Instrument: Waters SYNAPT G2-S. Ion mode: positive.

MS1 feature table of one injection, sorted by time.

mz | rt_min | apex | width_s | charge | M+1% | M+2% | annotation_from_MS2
436.0497 | 8.99 | 1.8e4 | 21 | - | - | - |
354.1044 | 8.99 | 1.8e4 | 16 | - | - | - |
229.0874 | 8.99 | 1.6e4 | 17 | - | - | - |
208.0879 | 8.99 | 1.5e4 | 16 | - | - | - |
149.0139 | 8.99 | 1.3e4 | 16 | - | - | - |
392.0602 | 8.99 | 1.2e4 | 16 | - | - | - |
228.0801 | 8.99 | 1.0e4 | 21 | - | - | - |
208.9780 | 8.99 | 9.8e3 | 21 | - | - | - |
203.1390 | 9.08 | 8.6e4 | 26 | - | - | - |
245.1605 | 9.08 | 2.6e4 | 14 | - | - | - |
731.7301 | 9.08 | 1.0e4 | 21 | 3 | 72 | - |
160.0969 | 9.14 | 1.4e5 | 12 | - | - | - |
100.0758 | 9.14 | 1.7e4 | 17 | - | - | - |
758.2187 | 9.14 | 1.3e4 | 30 | 1 | 68 | 62 |
832.2376 | 9.14 | 1.1e4 | 26 | 1 | 84 | 72 |
283.0620 | 9.22 | 2.4e4 | 17 | - | - | - |
369.2485 | 9.22 | 1.3e4 | 38 | 1 | 22 | - |
306.0071 | 9.22 | 1.1e4 | 17 | - | - | - |
270.0638 | 9.28 | 1.6e5 | 17 | - | - | - |
417.2444 | 9.28 | 1.2e5 | 21 | - | - | - | C17H33N6O6+
252.0534 | 9.28 | 9.1e4 | 17 | - | - | - |
290.0090 | 9.28 | 5.8e4 | 12 | - | - | - |
326.0300 | 9.28 | 5.7e4 | 17 | - | - | - |
510.1930 | 9.28 | 5.7e4 | 17 | - | - | - |
143.0815 | 9.28 | 2.4e4 | 14 | - | - | - |
204.0324 | 9.28 | 1.7e4 | 17 | - | - | - |
126.0224 | 9.28 | 1.4e4 | 38 | - | - | - |
201.9336 | 9.28 | 1.3e4 | 35 | - | - | - |
548.1489 | 9.36 | 1.5e4 | 21 | - | - | - |
363.9856 | 9.49 | 4.1e5 | 16 | 1 | 8 | 17 |
243.9440 | 9.49 | 9.1e4 | 16 | - | - | - |
308.0195 | 9.49 | 2.7e4 | 16 | - | - | - |
245.9416 | 9.49 | 1.6e4 | 25 | - | - | - |
195.9771 | 9.57 | 9.8e4 | 17 | - | - | - |
469.0950 | 9.63 | 1.4e5 | 17 | 1 | 17 | - |
165.9667 | 9.71 | 3.0e5 | 17 | - | - | - |
136.9403 | 9.71 | 1.4e5 | 22 | - | - | - |
528.8476 | 9.71 | 3.6e4 | 17 | - | - | - |
236.9152 | 9.71 | 1.7e4 | 22 | - | - | - |
138.9384 | 9.71 | 1.7e4 | 26 | - | - | - |
530.8456 | 9.71 | 1.6e4 | 22 | - | - | - |
626.8267 | 9.71 | 1.5e4 | 17 | - | - | - |
486.8371 | 9.71 | 1.4e4 | 22 | - | - | - |
833.6963 | 9.71 | 1.1e4 | 26 | - | - | - |
176.8753 | 9.78 | 1.2e6 | 30 | 1 | 1 | 19 |
332.8935 | 9.78 | 8.9e4 | 22 | - | - | - |
234.9168 | 9.78 | 8.9e4 | 22 | - | - | - |
372.8283 | 9.78 | 5.1e4 | 26 | 1 | 6 | 30 |
470.8045 | 9.78 | 3.1e4 | 26 | - | - | - |
666.7584 | 9.78 | 2.8e4 | 22 | - | - | - |
804.6709 | 9.78 | 2.4e4 | 30 | - | - | - |
334.8918 | 9.78 | 2.4e4 | 22 | - | - | - |
568.7821 | 9.78 | 2.3e4 | 22 | - | - | - |
806.6697 | 9.78 | 2.0e4 | 22 | - | - | - |
430.8704 | 9.78 | 2.0e4 | 22 | - | - | - |
412.7630 | 9.78 | 1.9e4 | 30 | - | - | - |
764.7364 | 9.78 | 1.7e4 | 22 | - | - | - |
668.7567 | 9.78 | 1.7e4 | 22 | - | - | - |
608.7160 | 9.78 | 1.5e4 | 30 | 1 | 13 | 62 |
290.8829 | 9.78 | 1.5e4 | 22 | - | - | - |
180.8717 | 9.78 | 1.4e4 | 30 | - | - | - |
510.7391 | 9.78 | 1.4e4 | 30 | - | - | - |
570.7806 | 9.78 | 1.3e4 | 22 | - | - | - |
330.8180 | 9.78 | 1.3e4 | 30 | - | - | - |
706.6923 | 9.78 | 1.2e4 | 30 | - | - | - |
472.8027 | 9.78 | 1.2e4 | 22 | - | - | - |
200.0681 | 9.86 | 4.9e4 | 16 | - | - | - |
314.7867 | 9.86 | 2.8e4 | 37 | - | - | - |
452.6981 | 9.86 | 2.2e4 | 16 | - | - | - |
370.7527 | 9.86 | 1.8e4 | 42 | - | - | - |
590.6090 | 9.86 | 1.3e4 | 21 | - | - | - |
454.6964 | 9.86 | 9.9e3 | 16 | - | - | - |
550.6741 | 9.86 | 9.9e3 | 16 | - | - | - |
316.7848 | 9.86 | 9.8e3 | 37 | - | - | - |
162.1126 | 9.92 | 5.5e5 | 17 | 1 | 7 | 1 |
103.0390 | 9.92 | 4.0e4 | 17 | - | - | - |
102.0915 | 9.92 | 1.2e4 | 17 | - | - | - |
447.0236 | 9.98 | 4.0e4 | 12 | - | - | - |
371.1122 | 9.98 | 3.0e4 | 12 | - | - | - | C13H19N6O5S+
302.1593 | 9.98 | 1.9e4 | 12 | - | - | - |
371.0414 | 9.98 | 1.7e4 | 12 | - | - | - |
333.0854 | 10.06 | 2.8e4 | 12 | - | - | - |
304.1750 | 10.21 | 2.5e5 | 17 | - | - | - |
222.9880 | 10.21 | 2.4e5 | 14 | - | - | - |
745.4174 | 10.21 | 1.0e5 | 14 | - | - | - |
348.0695 | 10.21 | 9.4e4 | 17 | - | - | - |
423.0835 | 10.27 | 1.3e5 | 17 | - | - | - |
136.0618 | 10.27 | 1.1e5 | 17 | 1 | 6 | - | C5H6N5+
130.0500 | 10.27 | 7.4e4 | 17 | - | - | - |
556.2163 | 10.27 | 6.8e4 | 17 | - | - | - |
386.1301 | 10.27 | 3.9e4 | 12 | - | - | - |
359.2028 | 10.35 | 2.8e5 | 12 | - | - | - | C14H27N6O5+
110.0714 | 10.35 | 1.4e5 | 25 | 1 | 6 | - |
276.1440 | 10.35 | 9.5e4 | 12 | - | - | - |
156.0767 | 10.35 | 7.3e4 | 30 | 1 | 6 | - | C6H9N3O2 [M+H]+
422.1043 | 10.35 | 4.6e4 | 16 | - | - | - |
229.1545 | 10.35 | 1.5e4 | 16 | - | - | - |
236.0792 | 10.35 | 1.2e4 | 16 | - | - | - |
588.1882 | 10.41 | 3.2e5 | 17 | 1 | 25 | - |
334.1852 | 10.41 | 9.0e4 | 12 | - | - | - |
308.0911 | 10.41 | 3.5e4 | 12 | - | - | - |
555.2321 | 10.41 | 2.5e4 | 16 | - | - | - |
302.1591 | 10.41 | 2.1e4 | 21 | - | - | - |
252.0724 | 10.41 | 1.5e4 | 12 | - | - | - |
248.1127 | 10.47 | 2.4e5 | 12 | - | - | - |
332.1697 | 10.47 | 2.3e5 | 16 | 1 | 15 | - |
146.1176 | 10.47 | 1.4e5 | 12 | - | - | - |
347.0843 | 10.47 | 5.6e4 | 16 | - | - | - |
296.0653 | 10.47 | 5.2e4 | 16 | - | - | - |
273.1075 | 10.47 | 4.3e4 | 16 | - | - | - |
104.1071 | 10.47 | 3.7e4 | 16 | - | - | - |
291.1181 | 10.47 | 3.5e4 | 16 | 1 | 13 | - |
309.1285 | 10.47 | 2.5e4 | 16 | 1 | 13 | - |
225.0867 | 10.47 | 2.5e4 | 21 | 1 | 12 | - |
385.0395 | 10.47 | 1.9e4 | 21 | - | - | - |
208.0602 | 10.47 | 1.6e4 | 12 | - | - | - |
147.0765 | 10.47 | 1.4e4 | 16 | - | - | - |
274.1866 | 10.47 | 1.4e4 | 16 | - | - | - |
290.1591 | 10.56 | 6.8e5 | 14 | - | - | - |
288.1434 | 10.56 | 1.5e5 | 14 | - | - | - |
350.0836 | 10.56 | 4.6e4 | 17 | 1 | 13 | - |
758.2189 | 10.62 | 1.0e4 | 35 | 1 | 73 | 62 |
276.1437 | 10.70 | 1.8e6 | 14 | 1 | 11 | - |
160.1333 | 10.70 | 7.4e5 | 14 | 1 | 7 | - |
262.1281 | 10.70 | 3.0e5 | 14 | - | - | - |
101.0598 | 10.70 | 7.3e4 | 14 | - | - | - |
270.0636 | 10.70 | 5.4e4 | 12 | - | - | - |
526.0371 | 10.70 | 4.3e4 | 12 | - | - | - |
252.0531 | 10.70 | 3.0e4 | 12 | - | - | - |
450.1257 | 10.70 | 2.4e4 | 12 | - | - | - |
488.0817 | 10.70 | 2.0e4 | 12 | - | - | - |
432.1151 | 10.70 | 1.0e4 | 17 | - | - | - |
296.0655 | 10.76 | 4.2e5 | 12 | 1 | 7 | - |
334.1854 | 10.76 | 1.2e5 | 14 | - | - | - |
236.9923 | 10.76 | 7.6e4 | 12 | - | - | - |
376.1954 | 10.76 | 2.9e4 | 26 | - | - | - |
348.0698 | 10.85 | 5.5e5 | 12 | - | - | - |
560.0768 | 10.85 | 2.2e5 | 16 | - | - | - | C15H24N5O14P2+
598.0327 | 10.85 | 4.2e4 | 25 | - | - | - |
258.1102 | 10.91 | 4.6e6 | 17 | 1 | 8 | 1 | C8H21NO6P+
104.1073 | 10.91 | 2.5e6 | 17 | 1 | 4 | - |
184.0734 | 10.91 | 2.7e5 | 12 | - | - | - | C5H15NO4P+
442.9639 | 10.91 | 8.8e4 | 12 | - | - | - |
124.9998 | 10.91 | 4.4e4 | 17 | - | - | - |
306.1540 | 10.97 | 8.2e5 | 12 | - | - | - |
381.0785 | 10.97 | 5.2e5 | 30 | 1 | 12 | 8 |
324.1282 | 10.97 | 1.0e5 | 12 | 1 | 13 | - |
524.0557 | 10.97 | 7.7e4 | 12 | - | - | - |
162.0761 | 10.97 | 6.8e4 | 16 | 1 | 7 | - |
342.1384 | 10.97 | 5.8e4 | 12 | - | - | - |
145.0496 | 10.97 | 5.2e4 | 16 | - | - | - |
144.0654 | 10.97 | 3.6e4 | 16 | - | - | - |
428.0351 | 10.97 | 2.9e4 | 21 | - | - | - |
274.0918 | 10.97 | 2.4e4 | 25 | - | - | - |
127.0390 | 10.97 | 2.4e4 | 16 | - | - | - |
325.1127 | 10.97 | 2.2e4 | 21 | - | - | - |
273.1078 | 10.97 | 1.7e4 | 16 | - | - | - |
163.0601 | 10.97 | 1.5e4 | 16 | - | - | - |
291.1184 | 10.97 | 1.3e4 | 16 | - | - | - |
204.0865 | 10.97 | 1.2e4 | 12 | - | - | - |
208.0602 | 10.97 | 1.2e4 | 16 | - | - | - |
225.0866 | 10.97 | 1.1e4 | 16 | - | - | - |
126.0549 | 10.97 | 1.0e4 | 12 | - | - | - |
369.2124 | 11.05 | 4.6e4 | 17 | - | - | - |
357.2122 | 11.05 | 4.2e4 | 17 | 1 | 18 | - |
189.1596 | 11.05 | 3.2e4 | 26 | 1 | 9 | - |
422.1247 | 11.05 | 2.1e4 | 14 | - | - | - |
130.0499 | 11.05 | 1.6e4 | 12 | - | - | - |
365.1048 | 11.11 | 1.4e6 | 17 | 1 | 12 | 3 |
261.1441 | 11.11 | 9.5e5 | 12 | - | - | - | C11H21N2O5+
280.0915 | 11.11 | 6.5e4 | 30 | - | - | - |
344.1460 | 11.11 | 6.2e4 | 14 | - | - | - |
550.1253 | 11.11 | 2.5e4 | 14 | - | - | - |
345.1261 | 11.11 | 1.4e4 | 17 | - | - | - |
421.1203 | 11.11 | 1.4e4 | 12 | - | - | - |
348.0699 | 11.20 | 1.8e6 | 12 | - | - | - |
370.0516 | 11.20 | 1.2e6 | 17 | - | - | - | C10H14N5NaO7P+
136.0620 | 11.20 | 8.3e5 | 17 | - | - | - | C5H6N5+
405.1466 | 11.20 | 3.6e4 | 17 | - | - | - |
250.0929 | 11.20 | 3.1e4 | 21 | - | - | - |
221.0184 | 11.20 | 2.8e4 | 39 | - | - | - |
633.0054 | 11.26 | 1.7e5 | 12 | - | - | - |
198.9740 | 11.26 | 1.4e5 | 12 | - | - | - |
426.9899 | 11.26 | 1.1e5 | 17 | 1 | 10 | - |
164.9299 | 11.26 | 1.1e5 | 12 | - | - | - |
260.1712 | 11.26 | 6.1e4 | 21 | - | - | - |
216.9845 | 11.26 | 5.7e4 | 12 | - | - | - |
615.1725 | 11.26 | 3.6e4 | 21 | 1 | 25 | - |
631.1466 | 11.26 | 3.0e4 | 21 | 1 | 25 | - |
369.0056 | 11.34 | 2.3e5 | 12 | - | - | - |
347.0241 | 11.34 | 1.6e5 | 12 | - | - | - |
186.9117 | 11.34 | 6.0e4 | 21 | - | - | - |
104.9923 | 11.34 | 5.2e4 | 16 | - | - | - |
186.9952 | 11.34 | 3.5e4 | 16 | - | - | - |
292.9590 | 11.34 | 2.9e4 | 16 | - | - | - |
353.0917 | 11.34 | 1.2e4 | 16 | - | - | - |
128.9534 | 11.40 | 2.8e5 | 21 | - | - | - |
316.9199 | 11.40 | 7.3e4 | 17 | - | - | - |
274.9094 | 11.40 | 4.8e4 | 17 | - | - | - |
234.9171 | 11.40 | 3.9e4 | 17 | - | - | - |
340.8810 | 11.40 | 3.9e4 | 17 | - | - | - |
446.8445 | 11.40 | 3.1e4 | 17 | - | - | - |
380.8733 | 11.40 | 2.5e4 | 17 | - | - | - |
356.9122 | 11.40 | 2.4e4 | 17 | - | - | - |
305.0834 | 11.40 | 2.3e4 | 39 | 1 | 13 | - |
422.8832 | 11.40 | 2.1e4 | 17 | - | - | - |
398.9220 | 11.40 | 1.8e4 | 17 | - | - | - |
408.1458 | 11.40 | 1.5e4 | 17 | - | - | - |
422.1248 | 11.40 | 1.3e4 | 16 | - | - | - |
524.1758 | 11.40 | 1.1e4 | 16 | - | - | - |
144.9272 | 11.40 | 9.9e3 | 21 | - | - | - |
274.9894 | 11.46 | 5.2e4 | 16 | - | - | - |
142.9479 | 11.46 | 3.3e4 | 12 | - | - | - |
493.1612 | 11.46 | 2.2e4 | 12 | - | - | - |
206.9401 | 11.46 | 1.5e4 | 21 | - | - | - |
268.9143 | 11.46 | 1.5e4 | 12 | - | - | - |
124.9374 | 11.46 | 1.0e4 | 25 | - | - | - |
256.9793 | 11.55 | 4.5e4 | 21 | - | - | - |
401.2126 | 11.55 | 2.2e4 | 12 | - | - | - |
234.9974 | 11.61 | 8.4e4 | 21 | - | - | - |
120.9660 | 11.61 | 1.5e4 | 17 | - | - | - |
354.1382 | 11.61 | 1.3e4 | 26 | - | - | - |
119.0103 | 11.61 | 1.2e4 | 25 | - | - | - |
380.0940 | 11.69 | 2.1e5 | 21 | 1 | 12 | 9 |
244.0786 | 11.69 | 6.1e4 | 17 | - | - | - |
191.0763 | 11.69 | 2.4e4 | 22 | - | - | - |
143.0314 | 11.69 | 1.0e4 | 26 | - | - | - |
428.0351 | 11.76 | 4.9e5 | 17 | 1 | 11 | - |
450.0168 | 11.76 | 2.2e5 | 17 | - | - | - |
136.0617 | 11.76 | 9.2e4 | 17 | 1 | 6 | - |
484.2743 | 11.76 | 2.6e4 | 26 | 1 | 30 | - |
130.0862 | 11.76 | 2.6e4 | 25 | - | - | - |
246.1555 | 11.76 | 1.5e4 | 17 | - | - | - |
314.9629 | 11.76 | 1.4e4 | 26 | - | - | - |
250.0928 | 11.76 | 1.4e4 | 26 | - | - | - |
364.1203 | 11.84 | 9.0e5 | 25 | - | - | - | C12H23NNaO10+
213.1232 | 11.84 | 3.8e4 | 13 | - | - | - |
366.1247 | 11.84 | 2.0e4 | 17 | - | - | - |
258.1094 | 11.84 | 1.1e4 | 60 | - | - | - |
246.0794 | 11.84 | 1.0e4 | 21 | - | - | - |
324.1282 | 11.90 | 7.7e5 | 18 | 1 | 11 | - |
342.1386 | 11.90 | 5.7e5 | 18 | 1 | 11 | - | C12H24NO10+
306.1177 | 11.90 | 5.2e5 | 21 | 1 | 11 | - |
288.1071 | 11.90 | 2.8e5 | 13 | 1 | 12 | - | C12H18NO7+
162.0760 | 11.90 | 1.5e5 | 18 | - | - | - |
180.0865 | 11.90 | 8.7e4 | 18 | - | - | - |
144.0655 | 11.90 | 8.5e4 | 18 | - | - | - |
270.0966 | 11.90 | 7.4e4 | 13 | - | - | - |
222.0969 | 11.90 | 6.6e4 | 18 | - | - | - |
346.0399 | 11.90 | 5.7e4 | 30 | - | - | - |
228.0863 | 11.90 | 5.6e4 | 13 | - | - | - |
204.0865 | 11.90 | 5.5e4 | 21 | - | - | - |
156.0655 | 11.90 | 4.3e4 | 13 | - | - | - |
240.0863 | 11.90 | 4.3e4 | 13 | - | - | - |
184.0729 | 11.90 | 3.8e4 | 18 | - | - | - |
126.0548 | 11.90 | 2.6e4 | 18 | - | - | - |
186.0759 | 11.90 | 1.7e4 | 13 | - | - | - |
145.0496 | 11.90 | 1.7e4 | 21 | - | - | - |
138.0547 | 11.90 | 1.3e4 | 18 | - | - | - |
127.0388 | 11.90 | 1.3e4 | 13 | - | - | - |
246.0967 | 11.90 | 1.3e4 | 16 | - | - | - |
283.0182 | 11.96 | 2.9e5 | 13 | 1 | 6 | - |
265.0078 | 11.96 | 9.7e4 | 13 | - | - | - |
567.1942 | 11.96 | 9.3e4 | 21 | - | - | - |
568.1875 | 11.96 | 4.0e4 | 30 | - | - | - |
305.0000 | 11.96 | 3.8e4 | 13 | - | - | - |
130.0498 | 11.96 | 3.6e4 | 16 | - | - | - |
112.0506 | 11.96 | 2.9e4 | 25 | - | - | - |
320.9739 | 11.96 | 1.1e4 | 25 | - | - | - |
109.0283 | 11.96 | 1.1e4 | 39 | - | - | - |
349.0701 | 12.05 | 1.4e4 | 21 | - | - | - |
239.1498 | 12.19 | 5.9e4 | 14 | - | - | - |
422.2229 | 12.19 | 5.3e4 | 12 | - | - | - |
640.0423 | 12.19 | 4.8e4 | 12 | - | - | - |
130.0863 | 12.19 | 2.6e4 | 21 | - | - | - |
428.0351 | 12.26 | 2.6e5 | 21 | 1 | 11 | - |
508.0011 | 12.26 | 1.4e5 | 13 | 1 | 13 | - |
304.1609 | 12.26 | 9.9e4 | 13 | - | - | - |
291.1544 | 12.26 | 4.6e4 | 30 | - | - | - |
812.4036 | 12.26 | 4.1e4 | 14 | - | - | - |
450.0167 | 12.26 | 2.5e4 | 21 | - | - | - |
416.2218 | 12.26 | 1.6e4 | 18 | - | - | - |
685.1831 | 12.26 | 1.4e4 | 26 | - | - | - |
833.4039 | 12.26 | 9.8e3 | 23 | 1 | 21 | 27 |
633.2322 | 12.34 | 1.3e5 | 13 | 1 | 25 | - |
283.0184 | 12.34 | 1.2e5 | 13 | - | - | - |
664.7827 | 12.34 | 4.5e4 | 26 | 2 | 76 | - |
615.2213 | 12.34 | 2.9e4 | 13 | - | - | - |
427.0936 | 12.40 | 3.2e4 | 35 | - | - | - |
272.1711 | 12.40 | 1.4e4 | 34 | - | - | - |
348.0695 | 12.47 | 6.3e4 | 21 | - | - | - |
379.1030 | 12.47 | 2.4e4 | 13 | - | - | - |
797.1940 | 12.47 | 2.2e4 | 13 | 1 | 39 | - |
789.3852 | 12.47 | 2.2e4 | 39 | - | - | - |
346.0878 | 12.47 | 1.9e4 | 13 | - | - | - |
848.4011 | 12.47 | 1.7e4 | 21 | - | - | - |
813.1669 | 12.47 | 1.4e4 | 18 | - | - | - |
752.0561 | 12.47 | 1.4e4 | 13 | - | - | - |
613.1579 | 12.55 | 8.2e6 | 18 | 1 | 37 | 19 |
484.1154 | 12.55 | 2.0e6 | 18 | 1 | 17 | - |
355.0735 | 12.55 | 9.1e5 | 18 | - | - | - |
538.1252 | 12.55 | 3.1e5 | 18 | - | - | - | C18H28N5O10S2+
635.1388 | 12.55 | 2.7e5 | 13 | - | - | - |
775.2097 | 12.55 | 2.6e5 | 18 | 1 | 29 | 14 |
409.0835 | 12.55 | 2.3e5 | 18 | - | - | - |
231.0434 | 12.55 | 2.1e5 | 18 | - | - | - |
130.0500 | 12.55 | 2.0e5 | 13 | - | - | - |
651.1128 | 12.55 | 1.9e5 | 13 | 1 | 21 | - |
307.0826 | 12.55 | 1.9e5 | 18 | - | - | - |
308.0887 | 12.55 | 8.9e4 | 18 | - | - | - |
275.5666 | 12.55 | 5.5e4 | 18 | - | - | - |
243.0432 | 12.55 | 3.7e4 | 18 | - | - | - |
550.1252 | 12.55 | 3.6e4 | 18 | 1 | 25 | - |
757.1988 | 12.55 | 3.4e4 | 18 | - | - | - |
177.0329 | 12.55 | 3.1e4 | 18 | - | - | - |
179.0485 | 12.55 | 2.5e4 | 13 | - | - | - |
421.0832 | 12.55 | 2.3e4 | 18 | - | - | - |
479.2445 | 12.55 | 9.9e3 | 26 | - | - | - |
486.1799 | 12.61 | 1.7e5 | 18 | 1 | 19 | - | C18H32NO14+
504.1904 | 12.61 | 1.3e5 | 18 | 1 | 18 | - |
526.1716 | 12.61 | 5.0e4 | 25 | - | - | - |
325.1122 | 12.61 | 4.1e4 | 18 | - | - | - |
542.1459 | 12.61 | 3.8e4 | 21 | - | - | - |
162.0762 | 12.61 | 2.9e4 | 18 | - | - | - |
324.1283 | 12.61 | 2.7e4 | 18 | - | - | - |
145.0498 | 12.61 | 2.6e4 | 18 | - | - | - |
342.1388 | 12.61 | 1.9e4 | 18 | - | - | - |
163.0602 | 12.61 | 1.7e4 | 21 | - | - | - |
144.0654 | 12.61 | 1.5e4 | 18 | - | - | - |
468.1698 | 12.61 | 1.2e4 | 14 | - | - | - |
127.0389 | 12.61 | 1.0e4 | 18 | - | - | - |
527.1564 | 12.70 | 1.8e6 | 12 | 1 | 18 | 4 |
543.1305 | 12.70 | 1.3e6 | 17 | 1 | 18 | 10 |
246.0969 | 12.70 | 2.6e4 | 17 | - | - | - |
180.0874 | 12.70 | 2.4e4 | 18 | - | - | - |
102.0550 | 12.70 | 1.2e4 | 12 | - | - | - |
508.0009 | 12.76 | 3.1e4 | 17 | - | - | - |
848.3126 | 12.84 | 1.7e4 | 12 | - | - | - |
848.4371 | 12.84 | 1.3e4 | 21 | - | - | - |
798.4113 | 12.84 | 1.0e4 | 16 | - | - | - |
329.1925 | 12.90 | 2.0e4 | 12 | - | - | - |
431.2344 | 12.97 | 1.6e4 | 21 | - | - | - |
184.0735 | 13.05 | 2.5e6 | 17 | - | - | - | C5H15NO4P+
104.1071 | 13.05 | 1.2e5 | 21 | - | - | - |
795.2818 | 13.05 | 1.1e4 | 17 | - | - | - |
250.0930 | 13.11 | 4.7e4 | 17 | 1 | 12 | - | C10H12N5O3+
399.1429 | 13.11 | 2.2e4 | 17 | - | - | - | C15H23N6O5S+
298.0959 | 13.11 | 1.7e4 | 25 | - | - | - |
383.0125 | 13.11 | 1.5e4 | 17 | - | - | - |
295.1492 | 13.20 | 2.0e4 | 30 | 1 | 15 | - |
277.1388 | 13.20 | 1.1e4 | 21 | - | - | - |
812.4144 | 13.26 | 1.6e4 | 21 | - | - | - |
542.1457 | 13.34 | 1.1e5 | 16 | - | - | - |
526.1715 | 13.34 | 4.7e4 | 16 | - | - | - |
504.1897 | 13.34 | 4.2e4 | 16 | - | - | - |
486.1795 | 13.34 | 1.3e4 | 12 | - | - | - |
746.2078 | 13.76 | 1.7e4 | 18 | - | - | - |
842.0550 | 13.76 | 1.4e4 | 26 | - | - | - |
807.2429 | 13.76 | 1.4e4 | 18 | - | - | - |
842.0031 | 13.76 | 1.1e4 | 18 | - | - | - |
807.2925 | 13.76 | 1.0e4 | 16 | - | - | - |
666.2420 | 13.84 | 3.1e5 | 16 | 1 | 25 | - |
704.1976 | 13.84 | 1.3e5 | 12 | - | - | - |
648.2310 | 13.84 | 8.1e4 | 16 | - | - | - |
688.2232 | 13.84 | 7.1e4 | 12 | - | - | - |
847.6077 | 13.84 | 1.6e4 | 25 | - | - | - |
847.5039 | 13.84 | 1.3e4 | 17 | - | - | - |
807.1511 | 13.84 | 1.0e4 | 35 | - | - | - |
807.1962 | 13.84 | 9.8e3 | 16 | - | - | - |
705.1817 | 13.90 | 1.2e6 | 17 | 1 | 23 | 12 |
689.2078 | 13.90 | 6.7e5 | 17 | 1 | 24 | 6 |
839.4027 | 13.90 | 7.6e4 | 26 | - | - | - |
839.5022 | 13.90 | 7.2e4 | 12 | 1 | 9 | - |
839.4502 | 13.90 | 7.1e4 | 34 | 1 | 12 | 11 |
839.5548 | 13.90 | 6.1e4 | 16 | - | - | - |
839.3030 | 13.90 | 5.8e4 | 21 | - | - | - |
839.3522 | 13.90 | 5.3e4 | 12 | - | - | - |
799.5746 | 13.90 | 5.0e4 | 12 | - | - | - |
799.5264 | 13.90 | 5.0e4 | 17 | 1 | 9 | - |
799.4777 | 13.90 | 4.9e4 | 12 | - | - | - |
839.2557 | 13.90 | 4.8e4 | 25 | - | - | - |
799.6214 | 13.90 | 4.7e4 | 12 | - | - | - |
799.4316 | 13.90 | 4.6e4 | 12 | - | - | - |
839.6534 | 13.90 | 3.7e4 | 21 | 1 | 13 | - |
799.3812 | 13.90 | 3.4e4 | 26 | 3 | 78 | - |
325.1119 | 13.90 | 3.2e4 | 17 | - | - | - |
763.1387 | 13.90 | 3.1e4 | 12 | - | - | - |
763.3203 | 13.90 | 2.9e4 | 21 | - | - | - |
763.2757 | 13.90 | 2.9e4 | 21 | - | - | - |
763.0932 | 13.90 | 2.5e4 | 16 | - | - | - |
763.3672 | 13.90 | 2.4e4 | 17 | - | - | - |
763.2313 | 13.90 | 2.4e4 | 26 | - | - | - |
799.7686 | 13.90 | 2.3e4 | 12 | - | - | - |
839.1988 | 13.90 | 2.3e4 | 16 | 2 | 121 | - |
839.1512 | 13.90 | 2.0e4 | 12 | - | - | - |
799.3318 | 13.90 | 2.0e4 | 12 | 3 | 161 | - |
763.0490 | 13.90 | 1.8e4 | 25 | - | - | - |
763.1770 | 13.90 | 1.7e4 | 34 | - | - | - |
239.1131 | 13.90 | 1.6e4 | 39 | - | - | - |
763.4097 | 13.90 | 1.5e4 | 35 | - | - | - |
